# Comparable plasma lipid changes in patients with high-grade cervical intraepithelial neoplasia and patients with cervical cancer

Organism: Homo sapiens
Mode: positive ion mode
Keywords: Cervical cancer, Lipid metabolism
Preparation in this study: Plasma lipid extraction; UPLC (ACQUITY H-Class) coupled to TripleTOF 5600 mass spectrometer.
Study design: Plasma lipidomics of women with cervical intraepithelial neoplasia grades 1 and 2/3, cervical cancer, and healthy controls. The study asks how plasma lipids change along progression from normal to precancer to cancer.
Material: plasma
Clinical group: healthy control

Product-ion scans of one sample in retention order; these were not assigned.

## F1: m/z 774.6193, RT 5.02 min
++++ (above 50% of base peak): m/z 774.614
++ (4-15%): m/z 73.068 / 177.115 / 331.896 / 348.981 / 650.837 / 669.006 / 669.221 / 670.995 / 685.837 / 694.564 / 712.424 / 712.729 / 712.767

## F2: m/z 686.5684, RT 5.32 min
++++ (above 50% of base peak): m/z 686.566 / 686.573
++ (4-15%): m/z 223.080

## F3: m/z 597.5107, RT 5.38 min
++++ (above 50% of base peak): m/z 597.509 / 597.519
+++ (15-50%): m/z 580.474
++ (4-15%): m/z 580.494 / 562.482
+ (below 4%): m/z 59.064

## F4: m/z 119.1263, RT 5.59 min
++++ (above 50% of base peak): m/z 91.055 / 91.058 / 91.053
+++ (15-50%): m/z 119.123 / 59.075 / 60.044 / 60.053 / 62.936 / 65.037 / 65.046 / 74.010 / 75.066 / 76.084 / 77.047 / 79.049 / 79.063 / 82.998 / 83.990

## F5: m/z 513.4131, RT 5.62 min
++++ (above 50% of base peak): m/z 513.415
++ (4-15%): m/z 89.058 / 146.162 / 178.112 / 252.182 / 295.685 / 299.141 / 302.953 / 384.222 / 412.247 / 431.219 / 451.233 / 452.296 / 452.957 / 455.128 / 469.794 / 496.377

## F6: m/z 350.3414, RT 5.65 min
++++ (above 50% of base peak): m/z 350.339 / 350.344
+++ (15-50%): m/z 333.298
++ (4-15%): m/z 151.093 / 333.177 / 71.092 / 85.065

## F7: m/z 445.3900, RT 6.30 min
++++ (above 50% of base peak): m/z 59.061
+++ (15-50%): m/z 341.026 / 443.849 / 445.387
++ (4-15%): m/z 58.888

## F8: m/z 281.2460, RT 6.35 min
++++ (above 50% of base peak): m/z 151.025 / 151.031 / 150.023
+++ (15-50%): m/z 149.021 / 150.030 / 207.086 / 149.018 / 149.025 / 206.085

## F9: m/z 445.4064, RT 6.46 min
++++ (above 50% of base peak): m/z 428.378 / 428.383
+++ (15-50%): m/z 428.372 / 445.405 / 59.060 / 185.113 / 186.118 / 341.029 / 341.005

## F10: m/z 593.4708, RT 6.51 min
++++ (above 50% of base peak): m/z 593.464 / 593.478 / 593.471
++ (4-15%): m/z 584.931 / 397.250

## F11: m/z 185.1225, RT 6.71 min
++++ (above 50% of base peak): m/z 84.077 / 142.939 / 170.084
+++ (15-50%): m/z 57.078

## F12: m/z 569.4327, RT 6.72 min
++++ (above 50% of base peak): m/z 569.429 / 569.440
+++ (15-50%): m/z 551.422
++ (4-15%): m/z 551.408 / 271.195 / 285.218
+ (below 4%): m/z 552.152 / 552.358 / 552.461 / 567.452 / 567.765

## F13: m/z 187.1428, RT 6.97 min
++++ (above 50% of base peak): m/z 187.143
+++ (15-50%): m/z 88.021 / 104.988 / 104.992 / 145.098 / 59.995 / 60.091 / 97.996 / 98.977 / 169.982

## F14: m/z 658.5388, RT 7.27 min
++++ (above 50% of base peak): m/z 497.366 / 497.388 / 658.545
+++ (15-50%): m/z 221.133 / 596.808

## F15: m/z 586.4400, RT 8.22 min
++++ (above 50% of base peak): m/z 586.433 / 586.440 / 586.447
++ (4-15%): m/z 474.316 / 530.377 / 114.134 / 124.087 / 352.314 / 369.364 / 482.927 / 485.190 / 485.390 / 526.217 / 529.303 / 530.357

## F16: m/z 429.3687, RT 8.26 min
++++ (above 50% of base peak): m/z 429.367
+++ (15-50%): m/z 165.094
++ (4-15%): m/z 165.089

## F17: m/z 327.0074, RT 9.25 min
++++ (above 50% of base peak): m/z 327.008 / 250.995
+++ (15-50%): m/z 174.989 / 174.992 / 251.001 / 251.006 / 98.986
++ (4-15%): m/z 133.088

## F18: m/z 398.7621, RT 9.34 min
++++ (above 50% of base peak): m/z 398.759
+++ (15-50%): m/z 319.199 / 319.191 / 319.207
++ (4-15%): m/z 320.197

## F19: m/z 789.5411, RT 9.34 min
++++ (above 50% of base peak): m/z 789.546 / 789.534
++ (4-15%): m/z 781.558 / 730.587 / 731.591 / 782.582

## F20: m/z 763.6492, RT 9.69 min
++++ (above 50% of base peak): m/z 705.573 / 705.585 / 705.592
+++ (15-50%): m/z 705.607 / 763.651 / 705.562 / 705.622

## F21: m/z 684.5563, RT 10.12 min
++++ (above 50% of base peak): m/z 684.557 / 684.550 / 684.539 / 684.565 / 684.576
+++ (15-50%): m/z 684.587 / 684.184 / 684.214 / 684.195 / 684.236 / 684.517
++ (4-15%): m/z 684.424 / 684.971 / 684.709

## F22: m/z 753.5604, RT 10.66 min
++++ (above 50% of base peak): m/z 753.561
+++ (15-50%): m/z 753.549 / 734.565
++ (4-15%): m/z 612.540 / 734.530 / 751.263

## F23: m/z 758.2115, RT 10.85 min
++++ (above 50% of base peak): m/z 756.552 / 184.069
+++ (15-50%): m/z 754.591 / 756.280 / 756.544

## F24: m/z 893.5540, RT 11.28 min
++++ (above 50% of base peak): m/z 893.551 / 893.543
+++ (15-50%): m/z 787.598 / 787.618 / 787.626
++ (4-15%): m/z 845.641 / 808.589 / 849.565 / 890.770 / 786.600

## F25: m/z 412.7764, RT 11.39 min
++++ (above 50% of base peak): m/z 412.775 / 412.781 / 319.192 / 319.202
+++ (15-50%): m/z 319.207 / 320.192
++ (4-15%): m/z 319.177

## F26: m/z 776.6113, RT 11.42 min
++++ (above 50% of base peak): m/z 776.614 / 776.602
++ (4-15%): m/z 627.541 / 768.516 / 768.567 / 144.103

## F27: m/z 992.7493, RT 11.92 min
++++ (above 50% of base peak): m/z 992.750 / 992.764
++ (4-15%): m/z 837.639

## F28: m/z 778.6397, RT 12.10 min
++++ (above 50% of base peak): m/z 720.585 / 720.597 / 778.635 / 778.650 / 720.566
+++ (15-50%): m/z 720.555

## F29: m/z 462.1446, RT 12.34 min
++++ (above 50% of base peak): m/z 445.113 / 445.119 / 462.142 / 462.148 / 445.125
+++ (15-50%): m/z 429.083 / 429.074 / 429.092 / 341.021 / 445.095 / 445.137 / 341.006

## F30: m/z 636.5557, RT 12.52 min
++++ (above 50% of base peak): m/z 636.559 / 636.548
+++ (15-50%): m/z 601.514 / 601.528 / 339.283 / 339.288 / 601.504
++ (4-15%): m/z 337.274 / 339.278 / 619.531 / 337.261

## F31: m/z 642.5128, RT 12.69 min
++++ (above 50% of base peak): m/z 642.505 / 642.516
+ (below 4%): m/z 60.061 / 418.840 / 467.573 / 477.772 / 493.903 / 525.112 / 535.419 / 546.411 / 558.489 / 570.601 / 576.349 / 582.161

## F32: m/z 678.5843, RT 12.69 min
++++ (above 50% of base peak): m/z 678.586 / 678.579
+++ (15-50%): m/z 59.063
++ (4-15%): m/z 59.068 / 59.073 / 60.063 / 60.075 / 497.234 / 515.181 / 530.946 / 537.507

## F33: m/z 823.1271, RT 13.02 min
++++ (above 50% of base peak): m/z 823.120 / 823.132
+++ (15-50%): m/z 789.617 / 789.625 / 789.605 / 811.600 / 811.676

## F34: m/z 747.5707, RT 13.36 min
++++ (above 50% of base peak): m/z 747.561 / 747.580 / 747.568
+++ (15-50%): m/z 606.564 / 606.547
++ (4-15%): m/z 606.554 / 606.536

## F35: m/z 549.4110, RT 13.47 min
++++ (above 50% of base peak): m/z 549.410 / 540.899
+++ (15-50%): m/z 489.238

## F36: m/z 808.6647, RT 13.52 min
++++ (above 50% of base peak): m/z 808.672 / 808.664
+++ (15-50%): m/z 790.661 / 790.645 / 790.633
++ (4-15%): m/z 628.605 / 790.621

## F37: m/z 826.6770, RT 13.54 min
++++ (above 50% of base peak): m/z 826.675
+++ (15-50%): m/z 824.094
++ (4-15%): m/z 184.069 / 739.627

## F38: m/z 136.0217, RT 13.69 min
++++ (above 50% of base peak): m/z 136.020 / 136.023
++ (4-15%): m/z 73.956 / 74.069 / 74.883 / 76.929 / 91.055 / 93.056 / 107.072 / 108.081 / 109.089 / 119.082 / 121.087

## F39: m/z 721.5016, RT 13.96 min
++++ (above 50% of base peak): m/z 721.516 / 721.493 / 721.501 / 721.524 / 721.478
+++ (15-50%): m/z 721.535 / 721.611 / 721.380 / 721.596
++ (4-15%): m/z 721.410 / 721.456 / 721.622 / 721.266 / 721.357 / 721.755

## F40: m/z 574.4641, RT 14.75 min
++++ (above 50% of base peak): m/z 574.460 / 574.470
+++ (15-50%): m/z 59.063
++ (4-15%): m/z 59.059 / 572.691

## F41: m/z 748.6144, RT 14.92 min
++++ (above 50% of base peak): m/z 748.619 / 748.607
++ (4-15%): m/z 672.625 / 672.647 / 672.599 / 688.581

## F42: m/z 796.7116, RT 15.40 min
++++ (above 50% of base peak): m/z 796.731 / 796.711 / 796.723
+++ (15-50%): m/z 796.691 / 796.763 / 796.671 / 796.584
++ (4-15%): m/z 796.552 / 796.596 / 796.648 / 797.042 / 796.476 / 796.528 / 796.963

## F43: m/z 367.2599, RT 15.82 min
++++ (above 50% of base peak): m/z 88.112 / 88.109 / 367.264 / 367.259 / 88.116
+++ (15-50%): m/z 89.114 / 89.119 / 89.116
++ (4-15%): m/z 60.071

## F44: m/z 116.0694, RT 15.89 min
++++ (above 50% of base peak): m/z 74.098
++ (4-15%): m/z 72.083

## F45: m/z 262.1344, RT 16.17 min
++++ (above 50% of base peak): m/z 262.131
+++ (15-50%): m/z 262.137
++ (4-15%): m/z 59.063 / 60.073 / 149.084 / 157.123 / 177.018 / 181.087 / 190.104 / 203.040 / 203.126 / 203.997 / 206.101 / 218.015 / 219.945 / 220.113 / 227.127

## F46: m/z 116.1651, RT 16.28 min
++++ (above 50% of base peak): m/z 74.099
++ (4-15%): m/z 72.081

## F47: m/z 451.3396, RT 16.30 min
++++ (above 50% of base peak): m/z 451.343 / 451.334
+++ (15-50%): m/z 59.062
++ (4-15%): m/z 60.056

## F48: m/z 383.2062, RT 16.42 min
++++ (above 50% of base peak): m/z 301.141 / 301.146
+++ (15-50%): m/z 301.131 / 383.210 / 383.201
++ (4-15%): m/z 301.202 / 301.217 / 59.065 / 323.225 / 325.067

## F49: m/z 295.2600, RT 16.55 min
++++ (above 50% of base peak): m/z 295.257 / 295.264
+++ (15-50%): m/z 245.230 / 263.240 / 253.170

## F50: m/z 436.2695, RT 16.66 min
++++ (above 50% of base peak): m/z 436.274 / 436.265
+++ (15-50%): m/z 377.135 / 419.175 / 271.968

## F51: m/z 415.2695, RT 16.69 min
++++ (above 50% of base peak): m/z 415.267
++ (4-15%): m/z 59.068

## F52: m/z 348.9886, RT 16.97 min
++++ (above 50% of base peak): m/z 349.181 / 349.189 / 349.176 / 349.170
+++ (15-50%): m/z 349.194 / 348.991 / 349.165 / 348.996 / 349.160
++ (4-15%): m/z 348.986 / 349.054 / 348.975 / 349.207 / 349.144 / 349.001 / 349.038 / 349.226 / 349.067

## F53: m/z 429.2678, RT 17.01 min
++++ (above 50% of base peak): m/z 429.273 / 429.267
+++ (15-50%): m/z 59.062

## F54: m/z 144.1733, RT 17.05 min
++++ (above 50% of base peak): m/z 144.175
+++ (15-50%): m/z 60.048 / 102.086 / 102.092
++ (4-15%): m/z 60.052

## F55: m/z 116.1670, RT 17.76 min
++++ (above 50% of base peak): m/z 74.098
++ (4-15%): m/z 72.083

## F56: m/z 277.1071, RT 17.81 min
++++ (above 50% of base peak): m/z 277.104
+++ (15-50%): m/z 218.998 / 218.994
++ (4-15%): m/z 132.134 / 146.153 / 59.063

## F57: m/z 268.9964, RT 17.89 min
++++ (above 50% of base peak): m/z 186.994
+++ (15-50%): m/z 186.998 / 105.030 / 186.990 / 187.029 / 104.993 / 105.025 / 186.984
++ (4-15%): m/z 226.984

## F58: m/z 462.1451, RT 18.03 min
++++ (above 50% of base peak): m/z 445.119 / 445.124 / 462.147 / 429.082
+++ (15-50%): m/z 429.097 / 341.016 / 341.021 / 445.136 / 445.092
++ (4-15%): m/z 341.008

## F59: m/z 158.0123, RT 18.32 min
++++ (above 50% of base peak): m/z 98.977 / 158.015 / 158.010 / 98.974 / 98.980
++ (4-15%): m/z 54.988 / 97.990 / 140.009

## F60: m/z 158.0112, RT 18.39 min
++++ (above 50% of base peak): m/z 158.012 / 98.977 / 98.974
+++ (15-50%): m/z 158.015
++ (4-15%): m/z 54.992 / 98.000 / 54.987 / 116.068

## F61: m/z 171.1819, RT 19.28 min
++++ (above 50% of base peak): m/z 83.087 / 171.180
+++ (15-50%): m/z 55.059 / 58.079 / 84.079 / 84.086 / 93.056 / 93.063 / 94.062

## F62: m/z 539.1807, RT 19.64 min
++++ (above 50% of base peak): m/z 539.173
+++ (15-50%): m/z 522.132 / 522.145
++ (4-15%): m/z 281.051 / 282.047 / 494.887 / 506.108 / 522.122 / 522.519 / 523.049

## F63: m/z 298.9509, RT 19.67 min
++++ (above 50% of base peak): m/z 298.952 / 298.947
+++ (15-50%): m/z 216.948 / 254.855 / 257.966 / 280.921 / 281.060 / 281.243 / 283.042
